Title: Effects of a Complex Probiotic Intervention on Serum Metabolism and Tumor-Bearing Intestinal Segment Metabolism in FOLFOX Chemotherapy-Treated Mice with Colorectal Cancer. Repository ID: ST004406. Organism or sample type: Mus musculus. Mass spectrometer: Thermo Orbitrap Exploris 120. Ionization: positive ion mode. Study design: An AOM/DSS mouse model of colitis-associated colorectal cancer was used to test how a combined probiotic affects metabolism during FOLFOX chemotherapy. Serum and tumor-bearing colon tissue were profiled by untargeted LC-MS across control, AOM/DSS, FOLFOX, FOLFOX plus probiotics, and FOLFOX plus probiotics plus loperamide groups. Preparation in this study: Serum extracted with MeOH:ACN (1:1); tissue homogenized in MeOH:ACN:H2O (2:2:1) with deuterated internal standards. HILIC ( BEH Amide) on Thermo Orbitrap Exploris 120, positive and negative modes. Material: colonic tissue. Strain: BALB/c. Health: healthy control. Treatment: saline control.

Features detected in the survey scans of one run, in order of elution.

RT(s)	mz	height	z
183	274.852	1.8e6	-
183	532.805	1.5e6	-
183	570.760	1.2e6	-
183	770.681	7.9e5	-
183	510.741	7.6e5	-
183	182.888	7.4e5	-
183	534.783	6.1e5	-
183	378.842	5.9e5	-
183	276.850	5.3e5	-
183	280.865	5.2e5	-
183	376.806	5.0e5	-
183	380.839	4.8e5	-
183	184.886	3.5e5	-
183	512.740	3.4e5	-
183	282.862	3.2e5	-
183	334.814	3.1e5	-
183	178.863	2.9e5	-
183	536.785	2.5e5	-
183	574.881	2.3e5	-
183	908.595	1.9e5	-
184	632.761	1.3e6	1
184	374.809	1.2e6	-
184	474.764	1.2e6	-
184	670.719	9.9e5	-
184	634.739	7.2e5	-
184	672.697	5.5e5	-
184	476.763	5.4e5	-
184	572.740	5.0e5	-
184	772.663	4.5e5	-
184	246.156	4.2e5	-
184	98.926	2.8e5	-
184	416.761	2.0e5	-
184	412.764	3.0e6	1
184	636.719	6.5e5	-
184	674.676	6.0e5	-
184	305.093	5.2e5	-
184	222.823	5.1e5	-
184	322.020	5.1e5	-
184	574.718	4.7e5	-
184	536.763	3.9e5	-
184	138.919	3.8e5	-
184	774.632	3.6e5	-
184	224.821	3.5e5	-
184	338.832	3.2e5	-
184	512.720	2.7e5	-
184	120.095	2.6e5	-
184	140.877	2.3e5	-
184	468.731	2.2e5	-
184	550.676	2.2e5	-
184	396.790	2.1e5	-
184	874.589	2.0e5	-
184	712.631	1.9e5	-
185	232.841	3.2e6	-
185	370.754	2.4e6	-
185	414.743	1.8e6	-
185	476.744	1.5e6	-
185	372.752	1.1e6	-
185	576.699	1.0e6	-
185	276.831	9.9e5	-
185	234.840	9.6e5	-
185	514.699	7.7e5	-
185	416.742	6.5e5	-
185	452.699	5.8e5	-
185	578.698	5.2e5	-
185	776.611	4.9e5	1
185	378.786	4.8e5	-
185	284.064	4.5e5	-
185	516.698	4.3e5	-
185	318.783	4.1e5	-
185	838.612	4.0e5	-
185	876.568	3.8e5	-
185	278.829	3.1e5	-
185	740.654	3.0e5	-
185	454.698	2.7e5	-
185	438.788	2.6e5	-
185	373.133	2.4e5	-
185	642.697	2.3e5	-
185	616.652	2.2e5	-
185	540.742	2.2e5	-
185	374.750	2.0e5	-
185	736.675	1.9e5	-
186	638.699	1.6e6	1
186	376.788	1.3e6	-
186	676.653	8.4e5	1
186	478.742	6.5e5	-
186	174.123	4.9e5	-
186	738.654	4.6e5	-
186	878.566	3.1e5	1
186	614.653	3.0e5	-
186	196.952	2.8e5	-
186	840.610	2.7e5	-
186	162.112	2.2e6	-
186	129.113	5.8e5	-
186	538.742	4.3e5	-
186	188.128	2.4e5	-
186	98.071	1.8e5	-
187	286.105	1.7e6	1
187	306.048	4.1e5	-
187	415.738	4.0e5	-
187	324.061	3.4e5	-
187	377.782	2.0e5	-
187	622.726	1.8e5	-
188	218.138	2.5e6	1
188	277.826	2.8e5	-
188	114.031	2.6e6	-
188	161.198	3.5e5	-
188	158.188	3.3e5	-
188	335.791	2.0e5	-
188	77.073	1.8e5	-
188	166.051	1.8e5	-
189	167.244	2.3e6	-
189	85.134	1.6e6	-
189	83.120	1.2e6	-
189	122.082	8.7e5	-
189	85.136	5.3e5	-
189	85.126	5.1e5	-
189	170.254	5.1e5	-
189	85.127	4.2e5	-
189	333.793	4.1e5	-
189	477.739	2.6e5	-
189	85.141	2.6e5	-
189	85.123	2.2e5	-
189	85.152	2.2e5	-
189	107.114	2.0e5	-
190	85.135	1.5e6	-
190	298.813	9.0e5	-
190	130.086	3.9e5	-
190	354.780	2.7e5	-
190	146.081	9.3e5	-
190	177.087	3.3e5	-
190	85.138	3.3e5	-
190	260.124	2.7e5	-
190	369.987	2.6e5	-
190	300.811	2.4e5	-
191	102.091	3.2e6	-
191	196.097	1.1e6	-
191	170.117	8.9e5	1
191	217.118	7.9e5	-
191	195.881	4.5e5	-
191	186.112	3.9e5	-
191	131.118	3.6e5	-
191	267.998	3.0e5	-
191	167.048	2.5e5	-
192	184.090	2.6e6	1
192	201.117	1.5e6	1
192	332.031	8.9e5	-
192	241.154	8.7e5	1
192	228.080	7.5e5	-
192	212.091	7.3e5	-
192	244.058	6.0e5	-
192	276.064	5.2e5	-
192	282.013	4.9e5	-
192	319.969	3.8e5	-
192	305.954	3.5e5	-
192	230.042	3.1e5	-
192	259.038	2.9e5	-
192	277.049	2.9e5	-
192	100.075	2.1e5	-
192	302.218	1.9e5	-
192	283.062	2.9e6	1
192	317.193	2.5e6	1
192	148.097	2.4e6	1
192	198.076	1.4e6	-
192	70.065	1.2e6	-
192	378.081	8.4e5	-
192	75.055	7.4e5	-
192	199.119	3.9e5	-
192	152.056	3.6e5	-
192	416.036	3.1e5	-
192	157.097	2.9e5	-
192	144.102	2.8e5	-
192	168.076	2.2e5	-
192	131.101	2.0e5	-
193	188.175	2.2e6	1
193	132.102	1.4e6	1
193	181.028	8.1e5	1
193	188.103	6.5e5	-
193	207.097	5.3e5	-
193	120.011	4.3e5	-
193	127.123	4.1e5	-
193	216.868	3.6e5	-
193	174.149	2.9e5	-
193	329.182	2.4e5	-
193	172.071	2.3e5	-
193	74.071	2.3e5	-
193	99.091	2.0e5	-
193	555.072	1.8e5	-
194	104.070	2.9e6	-
194	83.060	2.2e6	1
194	118.086	2.1e6	1
194	173.103	1.8e6	1
194	165.051	1.6e6	-
194	74.096	1.2e6	-
194	140.002	9.8e5	-
194	112.087	9.7e5	-
194	171.149	8.6e5	1
194	160.108	7.8e5	-
194	230.186	6.9e5	1
194	97.076	6.9e5	-
194	216.123	6.7e5	-
